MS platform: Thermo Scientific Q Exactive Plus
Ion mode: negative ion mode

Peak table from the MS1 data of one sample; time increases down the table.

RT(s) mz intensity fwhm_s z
717 539.304 8.2e4 5 -
717 197.808 3.9e5 2 -
717 195.811 3.2e5 3 -
717 199.805 2.1e5 2 -
717 222.830 1.9e5 2 -
717 515.304 1.9e5 3 -
717 241.899 1.7e5 6 -
717 224.827 1.6e5 2 -
717 943.528 1.1e6 2 1
717 960.555 9.8e5 2 1
717 571.167 7.0e5 4 1
717 117.812 3.0e5 3 -
717 97.439 2.2e5 5 -
717 427.215 1.7e5 3 -
717 96.958 1.7e5 3 -
717 557.314 1.7e5 2 1
717 96.960 1.6e5 4 -
717 471.574 1.6e5 2 -
717 549.345 8.9e4 4 -
718 387.287 5.7e5 3 1
718 965.511 5.0e5 3 1
718 556.258 2.5e5 4 1
718 193.087 2.1e5 3 -
718 349.202 1.6e5 3 -
718 211.134 1.6e5 3 -
718 164.836 1.5e5 7 -
718 529.284 1.5e5 4 -
718 921.629 1.4e5 3 1
718 463.308 1.3e5 4 -
718 565.284 1.2e5 4 -
718 578.240 1.1e5 5 1
718 425.163 1.1e5 5 -
718 877.565 9.1e4 4 -
718 355.082 8.5e4 3 -
718 521.313 8.1e4 6 -
718 807.529 7.7e4 3 -
719 187.861 9.9e5 7 1
719 214.880 6.5e5 7 -
719 160.842 5.0e5 6 -
719 162.839 4.1e5 7 -
719 497.349 3.5e5 3 -
719 590.245 3.1e5 4 1
719 216.877 2.2e5 6 -
719 313.238 1.9e5 3 -
719 141.868 1.8e5 7 -
719 531.300 1.6e5 4 -
719 417.182 1.5e5 3 -
719 191.855 1.3e5 4 -
719 143.865 1.3e5 6 -
719 556.219 1.1e5 5 -
719 402.286 1.1e5 3 -
719 465.322 1.0e5 9 -
719 413.164 1.0e5 3 -
719 561.212 9.8e4 5 -
719 448.223 9.3e4 4 -
719 457.281 9.0e4 17 -
719 120.012 8.1e4 2 -
719 169.026 7.9e4 8 -
720 879.580 8.8e5 3 1
720 492.296 3.9e5 2 1
720 475.267 3.8e5 3 1
720 441.286 3.3e5 24 1
720 470.275 2.9e5 3 -
720 553.211 1.6e5 3 -
720 464.301 1.4e5 3 -
720 351.218 1.1e5 16 1
720 168.887 7.6e4 6 -
721 405.264 7.1e5 5 1
721 461.291 6.6e5 3 1
721 447.134 4.3e5 3 1
721 315.181 1.8e5 6 1
721 541.320 9.0e4 4 -
721 295.617 9.0e4 8 -
721 619.277 8.3e5 3 1
721 511.274 4.8e5 4 1
721 425.201 3.6e5 3 1
721 393.265 2.4e5 4 -
721 369.228 8.1e4 13 -
721 545.314 8.0e4 3 -
722 344.190 1.5e5 3 -
723 239.060 5.5e5 3 -
723 483.254 4.9e5 3 1
723 334.260 3.2e5 2 -
723 298.145 3.2e5 3 -
723 479.301 3.1e5 4 1
723 525.253 1.4e5 3 -
723 300.255 1.3e5 2 -
723 378.286 1.2e5 3 -
723 223.028 8.3e4 3 -
723 520.328 3.7e5 3 -
723 481.317 3.6e5 9 1
723 449.327 3.3e5 3 1
723 449.291 2.9e5 5 1
724 499.310 6.1e5 3 -
724 553.339 5.9e5 3 1
724 328.162 4.3e5 4 2
724 465.322 3.5e5 3 1
724 467.338 9.8e4 4 1
725 522.343 6.5e5 2 1
725 146.939 5.2e5 40 -
